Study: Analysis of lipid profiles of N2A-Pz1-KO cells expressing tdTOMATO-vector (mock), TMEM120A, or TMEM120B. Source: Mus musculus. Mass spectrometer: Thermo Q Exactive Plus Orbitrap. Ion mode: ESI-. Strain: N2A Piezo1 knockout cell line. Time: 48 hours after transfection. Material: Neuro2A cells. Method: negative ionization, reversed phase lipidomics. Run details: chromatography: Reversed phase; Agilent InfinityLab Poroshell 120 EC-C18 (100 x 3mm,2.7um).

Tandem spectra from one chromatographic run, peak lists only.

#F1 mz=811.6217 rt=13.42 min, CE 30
- 59.014 | 12.38
- 241.217 | 35.45
- 288.293 | 100.00
- 737.584 | 24.68

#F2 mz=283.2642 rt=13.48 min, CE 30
- 97.029 | 1.14
- 283.264 | 100.00

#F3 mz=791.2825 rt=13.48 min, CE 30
- 59.014 | 78.66
- 60.017 | 5.67
- 78.959 | 5.79
- 97.030 | 5.82
- 168.043 | 4.65
- 227.202 | 12.54
- 228.205 | 4.63
- 253.217 | 100.00
- 254.221 | 56.45
- 255.233 | 43.73
- 256.237 | 24.79
- 281.249 | 15.65
- 282.253 | 12.37
- 717.528 | 43.92

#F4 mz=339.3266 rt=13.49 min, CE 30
- 339.200 | 9.80
- 339.240 | 0.56
- 339.327 | 100.00
- 339.410 | 0.62

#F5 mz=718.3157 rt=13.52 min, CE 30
- 59.014 | 100.00
- 253.218 | 3.21
- 255.233 | 19.15
- 312.292 | 4.38

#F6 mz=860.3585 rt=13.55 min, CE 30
- 73.887 | 16.75
- 78.959 | 16.24
- 97.028 | 100.00
- 114.052 | 16.99
- 141.017 | 67.68
- 177.208 | 18.92
- 292.948 | 19.08
- 324.766 | 19.89
- 430.681 | 19.59

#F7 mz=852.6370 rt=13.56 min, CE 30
- 78.959 | 3.10
- 121.030 | 3.79
- 227.202 | 4.90
- 255.233 | 100.00
- 778.599 | 26.59

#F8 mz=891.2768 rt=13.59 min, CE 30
- 78.959 | 33.39
- 96.970 | 7.85
- 97.028 | 15.51
- 99.072 | 9.57
- 152.996 | 27.82
- 223.001 | 15.72
- 241.012 | 59.05
- 259.022 | 9.34
- 281.249 | 26.09
- 283.265 | 100.00
- 285.266 | 8.62
- 309.280 | 91.42
- 311.295 | 14.68
- 419.260 | 17.63

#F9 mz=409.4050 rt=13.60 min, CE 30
- 72.795 | 1.54
- 409.405 | 100.00

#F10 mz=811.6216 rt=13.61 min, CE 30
- 59.014 | 12.84
- 97.030 | 4.60
- 241.217 | 35.50
- 288.293 | 100.00
- 737.584 | 21.95

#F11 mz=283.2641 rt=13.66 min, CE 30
- 97.032 | 1.37
- 283.264 | 100.00

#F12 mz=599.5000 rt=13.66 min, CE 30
- 61.988 | 100.00

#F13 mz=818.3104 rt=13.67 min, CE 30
- 59.014 | 31.91
- 253.218 | 6.93
- 255.233 | 48.97
- 281.249 | 100.00
- 744.556 | 27.93

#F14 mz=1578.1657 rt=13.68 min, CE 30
- 168.043 | 3.02
- 253.217 | 7.71
- 255.233 | 44.12
- 281.249 | 100.00
- 283.264 | 3.04
- 480.309 | 4.01
- 744.556 | 94.29
- 818.593 | 3.15

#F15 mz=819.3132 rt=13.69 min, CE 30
- 59.014 | 91.70
- 60.017 | 4.61
- 78.959 | 4.34
- 168.043 | 5.04
- 224.070 | 3.71
- 253.217 | 7.41
- 254.221 | 5.22
- 255.233 | 47.49
- 256.237 | 27.03
- 281.249 | 100.00
- 282.252 | 66.55
- 283.265 | 3.39
- 744.557 | 3.53
- 745.559 | 48.56

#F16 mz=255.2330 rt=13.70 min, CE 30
- 97.028 | 0.73
- 255.233 | 100.00

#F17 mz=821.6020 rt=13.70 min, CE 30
- 59.014 | 18.85
- 61.018 | 4.04
- 61.988 | 100.00
- 97.030 | 3.12
- 255.233 | 9.06
- 256.237 | 8.94
- 257.239 | 4.79
- 281.248 | 17.98
- 282.252 | 22.19
- 283.256 | 13.22
- 284.260 | 3.81
- 747.564 | 12.71

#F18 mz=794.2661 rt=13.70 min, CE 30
- 59.014 | 19.59
- 97.031 | 8.86
- 227.202 | 6.66
- 235.862 | 5.92
- 255.233 | 100.00
- 256.236 | 55.18
- 257.240 | 22.17
- 281.249 | 45.70
- 283.266 | 7.82
- 305.250 | 6.15
- 591.847 | 5.84
- 663.874 | 6.17
- 720.546 | 25.98
- 744.556 | 13.64

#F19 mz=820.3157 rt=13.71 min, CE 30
- 59.014 | 100.00
- 60.017 | 12.98
- 61.018 | 7.38
- 168.043 | 3.29
- 253.218 | 5.52
- 254.221 | 4.39
- 255.233 | 24.32
- 256.236 | 20.72
- 257.240 | 8.14
- 281.249 | 48.41
- 282.252 | 49.37
- 283.255 | 20.81
- 745.557 | 4.49
- 746.562 | 29.39

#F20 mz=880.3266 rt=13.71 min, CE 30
- 121.030 | 100.00
- 281.249 | 3.73

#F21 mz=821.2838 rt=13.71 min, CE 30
- 59.014 | 21.23
- 60.017 | 3.35
- 61.018 | 3.99
- 61.988 | 100.00
- 255.233 | 6.14
- 256.237 | 7.70
- 257.240 | 3.67
- 281.249 | 12.73
- 282.252 | 17.53
- 283.256 | 10.55
- 747.565 | 10.12

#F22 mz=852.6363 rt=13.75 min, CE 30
- 227.202 | 8.56
- 255.233 | 100.00
- 303.233 | 13.57
- 329.249 | 6.72
- 492.344 | 3.13
- 778.596 | 40.04

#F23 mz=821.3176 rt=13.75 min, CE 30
- 59.014 | 26.07
- 60.017 | 5.25
- 61.018 | 5.32
- 61.988 | 100.00
- 97.033 | 5.60
- 255.234 | 5.40
- 256.236 | 4.79
- 257.240 | 3.85
- 281.249 | 11.44
- 282.252 | 14.51
- 283.256 | 7.40
- 747.563 | 7.24

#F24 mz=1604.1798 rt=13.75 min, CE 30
- 253.217 | 6.03
- 255.233 | 18.25
- 281.249 | 100.00
- 744.556 | 37.67
- 770.573 | 41.11

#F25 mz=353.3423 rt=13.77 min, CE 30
- 353.207 | 0.61
- 353.343 | 100.00

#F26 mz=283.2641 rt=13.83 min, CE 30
- 97.030 | 1.46
- 283.264 | 100.00

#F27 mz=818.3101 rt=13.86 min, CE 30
- 59.014 | 100.00
- 253.217 | 3.64
- 255.233 | 10.91
- 281.249 | 23.63
- 312.291 | 3.80
- 744.552 | 5.65

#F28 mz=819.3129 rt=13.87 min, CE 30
- 59.014 | 100.00
- 60.017 | 7.86
- 255.233 | 7.32
- 256.236 | 3.74
- 281.249 | 14.78
- 282.252 | 9.47
- 745.560 | 5.36

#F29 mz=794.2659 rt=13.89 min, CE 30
- 97.028 | 100.00
- 97.034 | 41.89
- 192.164 | 20.97
- 201.962 | 44.17
- 238.141 | 20.84
- 255.232 | 23.22
- 545.836 | 25.10
- 781.066 | 22.40

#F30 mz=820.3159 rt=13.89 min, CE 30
- 59.014 | 100.00
- 60.017 | 12.07
- 61.018 | 6.70
- 97.032 | 5.07
- 255.234 | 8.51
- 256.236 | 7.90
- 281.249 | 20.09
- 282.252 | 15.47
- 283.255 | 6.60
- 746.562 | 9.90
